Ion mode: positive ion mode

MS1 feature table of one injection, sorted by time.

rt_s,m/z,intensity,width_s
168,537.290,1.5e4,2
168,813.377,1.4e4,2
168,392.215,9.4e3,3
168,430.030,9.1e3,3
168,293.222,7.2e3,2
168,609.301,6.9e3,3
168,713.837,6.1e3,2
168,340.809,5.4e3,2
168,466.743,5.0e3,3
168,483.762,4.7e3,2
168,791.395,1.7e4,2
168,575.316,1.5e4,2
168,476.225,1.4e4,2
168,530.755,1.2e4,2
168,462.255,9.9e3,2
168,415.175,7.7e3,2
168,436.252,7.2e3,2
168,328.168,6.7e3,2
168,584.344,6.2e3,3
169,593.296,1.8e4,2
169,491.746,1.8e4,3
169,743.391,1.5e4,3
169,593.046,1.4e4,2
169,503.289,1.2e4,2
169,704.826,1.0e4,2
169,409.707,9.6e3,3
169,776.382,8.4e3,2
169,388.703,8.0e3,2
169,944.537,7.7e3,2
169,790.395,7.1e3,3
169,447.595,5.7e3,2
169,505.523,5.7e3,3
169,519.316,5.0e3,3
169,711.306,2.1e4,3
169,692.336,1.0e4,3
169,458.247,1.0e4,2
169,600.370,9.4e3,2
169,338.883,7.3e3,2
169,730.274,5.2e3,2
169,428.681,5.1e3,3
